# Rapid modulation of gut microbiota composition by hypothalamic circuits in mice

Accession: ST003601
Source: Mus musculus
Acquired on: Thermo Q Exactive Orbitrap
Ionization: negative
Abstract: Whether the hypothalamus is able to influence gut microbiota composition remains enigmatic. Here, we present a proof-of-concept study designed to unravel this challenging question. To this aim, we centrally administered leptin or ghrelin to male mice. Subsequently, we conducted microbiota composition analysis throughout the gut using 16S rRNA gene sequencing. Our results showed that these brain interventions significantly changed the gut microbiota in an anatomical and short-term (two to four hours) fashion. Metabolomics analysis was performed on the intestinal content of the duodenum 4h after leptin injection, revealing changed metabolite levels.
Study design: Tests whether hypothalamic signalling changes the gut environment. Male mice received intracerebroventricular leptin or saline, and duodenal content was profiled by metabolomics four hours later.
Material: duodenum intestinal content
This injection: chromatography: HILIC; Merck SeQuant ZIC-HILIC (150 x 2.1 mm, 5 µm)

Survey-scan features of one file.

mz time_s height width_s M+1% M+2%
146.9246 1434 1.5e5 42 - -
260.9159 1434 1.1e5 23 - -
180.0676 1434 8.1e4 35 - -
148.9199 1434 6.2e4 32 - -
115.0161 1434 6.2e4 39 - -
208.0549 1434 5.6e4 148 - -
163.9147 1434 5.3e4 23 - -
181.0728 1434 5.0e4 109 - -
84.9912 1434 4.4e4 42 - -
316.9482 1434 4.4e4 19 - -
163.0412 1434 4.3e4 67 - -
262.9115 1434 4.1e4 51 - -
148.9400 1434 3.6e4 13 - -
73.0296 1434 3.3e4 19 - -
227.0776 1434 3.2e4 19 - -
160.0626 1434 3.2e4 42 - -
245.8949 1437 7.3e5 196 - -
226.9096 1437 2.1e5 42 - -
194.9250 1437 1.7e5 58 - -
247.8925 1437 9.2e4 84 - -
94.0122 1437 6.1e4 119 - -
96.0100 1437 5.3e4 39 - -
113.0564 1437 5.0e4 51 - -
91.0276 1444 4.5e5 39 - -
90.9804 1444 4.2e5 42 - -
190.9504 1444 5.0e4 45 - -
217.8780 1444 3.2e4 22 - -
90.9114 1450 4.8e4 35 - -
91.0279 1456 4.2e5 45 - -
137.0468 1456 4.1e4 29 - -
73.9708 1456 3.8e4 138 - -
173.0576 1456 2.5e4 35 - -
228.9991 1460 1.6e5 45 - -
136.0357 1460 5.5e4 19 - -
152.9972 1460 2.9e4 42 - -
211.9144 1463 1.0e5 109 - -
246.8952 1466 3.2e4 48 - -
90.9939 1469 1.3e5 42 - -
277.9064 1469 5.2e4 64 - -
132.0314 1469 4.9e4 96 - -
132.0679 1469 4.0e4 68 - -
142.9973 1469 3.5e4 51 - -
141.0319 1469 3.1e4 29 - -
228.0647 1469 2.8e4 26 - -
146.0294 1469 2.5e4 23 - -
182.9976 1473 1.0e5 84 - -
151.0625 1473 2.6e4 19 - -
199.8506 1476 1.0e5 48 - -
174.8294 1476 6.9e4 16 - -
112.0417 1476 4.1e4 42 - -
170.8343 1479 4.0e5 90 - -
210.8679 1479 7.3e4 192 - -
176.8269 1479 5.2e4 48 - -
173.0941 1479 4.5e4 23 - -
163.0411 1479 3.8e4 16 - -
168.8372 1482 2.7e5 71 - -
114.9912 1482 4.0e4 51 - -
255.9219 1482 3.1e4 32 - -
172.8309 1485 2.0e5 77 - -
195.8559 1485 2.0e5 93 - -
201.8486 1485 5.7e4 58 - -
68.9953 1489 3.1e5 19 - -
91.0143 1489 1.4e5 64 - -
174.8297 1489 6.5e4 74 - -
160.0626 1489 3.1e4 42 - -
164.9283 1492 2.9e4 16 - -
135.9723 1495 4.0e4 55 - -
73.9708 1495 2.2e4 38 - -
179.0571 1498 5.1e5 13 - -
130.0885 1498 4.7e5 13 - -
209.0673 1498 2.4e5 13 - -
148.0451 1498 2.0e5 13 - -
219.0149 1498 1.3e5 19 - -
195.0519 1498 1.2e5 16 - -
239.0778 1498 1.1e5 22 - -
226.0653 1498 9.2e4 29 - -
292.8958 1498 4.2e4 26 - -
187.9351 1498 3.8e4 42 - -
172.9423 1498 3.8e4 67 - -
401.2914 1498 3.7e4 29 - -
221.9031 1498 3.3e4 22 - -
68.9958 1501 3.9e5 29 - -
197.8529 1501 2.1e5 106 - -
182.9977 1501 1.1e5 42 - -
235.9265 1501 3.7e4 16 - -
159.9664 1501 3.6e4 22 - -
245.9019 1501 3.6e4 13 - -
190.8557 1501 2.5e4 35 - -
91.0281 1505 3.7e5 32 - -
91.9908 1505 7.9e4 324 - -
136.0358 1505 4.5e4 240 - -
192.0676 1505 3.6e4 38 - -
118.0062 1505 3.3e4 26 - -
147.0311 1508 4.3e4 35 - -
185.0575 1508 3.0e4 29 - -
194.0829 1511 5.2e4 99 - -
164.9581 1511 3.3e4 29 - -
138.0322 1511 3.1e4 22 - -
160.0415 1511 2.6e4 19 - -
92.0107 1514 1.0e5 141 - -
